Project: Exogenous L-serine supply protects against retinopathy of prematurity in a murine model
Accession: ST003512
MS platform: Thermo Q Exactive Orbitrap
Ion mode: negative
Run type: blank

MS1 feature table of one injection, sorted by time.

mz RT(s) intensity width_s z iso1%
117.9273 355 9.8e3 9 - -
202.1085 356 1.4e4 76 - -
239.0675 356 1.1e4 37 - -
167.9819 356 1.0e4 22 - -
139.0692 356 9.5e3 24 - -
150.0489 356 9.1e3 17 - -
109.0030 356 8.8e3 21 - -
279.5942 356 7.2e3 20 - -
277.1433 356 6.1e3 7 - -
83.0375 357 1.4e4 24 - -
335.9011 357 1.3e4 28 - -
100.6537 357 1.2e4 81 - -
134.8635 357 1.1e4 64 - -
78.3331 357 9.5e3 16 - -
255.3058 357 7.4e3 32 - -
134.0458 359 2.4e4 28 - -
78.3638 359 1.6e4 41 - -
284.1254 359 1.1e4 17 - -
198.8636 359 7.2e3 8 - -
172.9976 359 7.0e3 11 - -
214.8316 360 1.8e4 20 - -
258.9200 360 1.7e4 17 - -
221.7983 360 1.7e4 37 - -
299.1477 360 1.3e4 30 - -
119.0392 360 1.3e4 25 - -
121.0278 360 1.3e4 28 - -
195.9382 360 1.1e4 24 - -
294.8871 360 1.0e4 16 - -
279.1102 360 1.0e4 34 - -
156.0302 360 1.0e4 14 - -
265.1197 360 9.8e3 18 - -
132.0319 360 9.5e3 9 - -
188.0201 360 9.5e3 28 - -
293.1260 360 8.1e3 26 - -
248.1144 360 7.5e3 14 - -
187.1669 360 7.1e3 11 - -
327.1898 361 9.7e3 16 - -
188.0645 361 9.4e3 16 - -
471.1171 363 8.7e3 24 - -
238.1088 363 8.4e3 37 - -
280.0943 364 7.6e3 7 - -
172.9152 365 9.3e3 12 - -
136.9351 365 8.4e3 12 - -
94.9623 367 3.6e4 18 - -
145.0142 367 8.5e3 20 - -
151.9975 367 7.4e3 9 - -
88.4656 368 1.2e4 77 - -
93.0194 368 7.1e3 8 - -
168.9792 369 7.6e3 9 - -
195.9046 372 1.0e4 30 - -
291.1102 373 8.2e3 11 - -
189.0404 375 1.1e4 52 - -
126.0659 375 1.1e4 35 - -
206.1034 375 1.0e4 11 - -
148.0865 375 1.0e4 13 - -
232.1193 375 9.9e3 26 - -
183.0299 375 9.2e3 51 - -
573.8097 375 8.9e3 8 - -
120.0315 375 8.7e3 33 - -
166.0972 375 8.3e3 11 - -
158.0583 375 7.8e3 17 - -
629.0834 375 7.3e3 24 - -
296.1256 376 1.2e4 127 - -
129.0316 376 9.6e3 16 - -
132.0281 376 8.8e3 75 - -
91.0126 376 8.2e3 37 - -
218.9751 377 1.3e4 42 - -
254.1037 377 1.2e4 36 - -
294.1100 377 1.2e4 15 - -
203.0754 377 1.2e4 20 - -
284.1255 377 1.2e4 16 - -
201.0962 377 1.1e4 20 - -
188.0645 377 1.1e4 49 - -
236.0930 377 1.1e4 65 - -
99.0551 377 1.1e4 21 - -
305.1257 377 1.1e4 13 - -
258.0986 377 9.5e3 48 - -
69.8990 377 7.1e3 11 - -
83.0104 379 1.1e4 17 - -
244.1023 379 6.1e3 9 - -
221.7991 380 1.6e4 12 - -
271.0940 380 1.1e4 7 - -
280.1306 380 1.0e4 24 - -
117.0000 380 9.7e3 32 - -
209.0569 380 9.4e3 17 - -
183.0102 380 9.3e3 39 - -
78.3330 380 9.2e3 12 - -
76.9568 380 8.6e3 15 - -
308.1257 380 7.2e3 9 - -
118.9925 381 1.2e4 16 - -
76.9565 381 1.1e4 199 - -
227.0924 381 1.0e4 52 - -
107.0152 383 3.5e4 16 - -
84.4558 383 1.3e4 33 - -
107.0554 384 3.4e4 20 - -
94.9964 384 3.3e4 24 - -
131.0078 384 9.1e3 23 - -
140.9849 385 1.4e4 11 - -
110.9385 385 1.2e4 11 - -
109.0030 385 1.0e4 58 - -
101.0052 385 1.0e4 27 - -
109.0599 385 9.9e3 79 - -
114.0183 387 1.8e4 43 - -
94.0034 387 1.6e4 39 - -
165.0405 387 1.4e4 11 - -
139.0136 387 1.2e4 16 - -
74.0235 387 1.2e4 23 - -
128.0339 387 1.2e4 57 - -
153.0292 387 1.0e4 16 - -
905.8748 387 6.4e3 11 - -
94.9630 388 2.8e4 8 - -
283.1304 388 7.7e3 18 - -
82.0479 388 6.3e3 9 - -
78.3637 389 1.4e4 87 - -
186.0852 389 1.0e4 31 - -
134.0071 389 9.6e3 10 - -
280.0942 389 9.1e3 24 - -
309.1520 391 9.8e3 7 - -
256.1193 391 9.6e3 23 - -
143.0811 391 9.5e3 20 - -
233.1032 391 8.7e3 11 - -
69.8988 391 8.4e3 7 - -
245.0782 391 7.5e3 11 - -
279.5934 391 7.3e3 31 - -
188.0201 391 7.1e3 9 - -
242.0783 391 6.2e3 7 - -
107.0146 392 3.8e4 16 - -
311.9006 392 1.1e4 32 - -
109.0188 392 1.0e4 63 - -
311.2946 392 1.0e4 52 - -
263.1040 392 1.0e4 11 - -
308.1256 392 8.1e3 22 - -
203.0755 392 8.0e3 7 - -
139.9975 393 1.7e4 12 - -
171.1376 393 1.1e4 55 - -
166.0972 393 6.3e3 10 - -
134.0065 395 1.1e4 40 - -
221.1031 395 9.8e3 45 - -
94.9624 396 3.7e4 14 - -
118.9920 396 1.3e4 84 - -
215.0756 396 8.4e3 10 - -
217.1083 398 1.0e4 15 - -
97.0031 399 6.8e3 10 - -
207.0109 400 1.8e4 83 - -
294.1100 400 1.5e4 19 - -
239.0675 400 1.3e4 32 - -
162.0295 400 1.2e4 24 - -
191.0754 400 1.2e4 63 - -
235.0726 400 1.1e4 19 - -
313.1744 400 1.0e4 65 - -
132.0827 400 9.6e3 45 - -
826.3212 400 9.0e3 8 - -
261.1096 400 8.5e3 9 - -
162.0407 400 7.8e3 19 - -
83.0374 402 1.2e4 44 - -
135.0186 402 1.1e4 26 - -
96.0191 402 1.1e4 13 - -
144.0191 402 9.0e3 9 - -
206.1035 402 8.9e3 24 - -
100.6540 402 8.8e3 11 - -
332.8831 402 8.3e3 27 - -
353.8585 402 7.0e3 23 - -
78.3325 402 6.5e3 12 - -
73.0283 403 2.6e4 20 - -
111.0380 403 1.0e4 23 - -
94.9959 404 3.7e4 40 - -
84.4557 404 1.3e4 18 - -
211.0805 404 1.0e4 47 - -
311.2945 404 8.6e3 17 - -
327.1897 404 7.4e3 12 - -
244.0941 404 7.2e3 17 - -
122.9661 404 5.6e3 21 - -
67.0289 405 2.5e4 19 - -
254.1036 405 1.4e4 24 - -
110.0710 405 8.4e3 27 - -
83.0104 405 8.0e3 9 - -
107.0152 407 3.4e4 12 - -
148.0866 407 9.5e3 28 - -
203.0755 407 9.3e3 12 - -
309.1519 407 8.4e3 36 - -
258.1098 407 7.5e3 12 - -
276.0993 408 1.1e4 36 - -
76.9568 408 7.9e3 8 - -
284.1255 408 7.8e3 35 - -
107.0552 411 3.5e4 8 - -
310.0349 411 1.5e4 13 - -
267.2320 411 9.9e3 19 - -
293.1785 411 8.5e3 29 - -
226.0916 411 7.5e3 32 - -
221.7990 412 1.4e4 28 - -
174.0852 412 1.1e4 88 - -
83.0375 412 9.6e3 45 - -
69.8985 412 9.3e3 60 - -
573.8205 412 8.1e3 5 - -
91.0129 412 6.3e3 28 - -
84.4554 413 1.4e4 43 - -
396.8641 413 9.6e3 41 - -
205.0911 413 8.1e3 7 - -
164.0340 413 8.1e3 13 - -
197.9964 413 7.7e3 12 - -
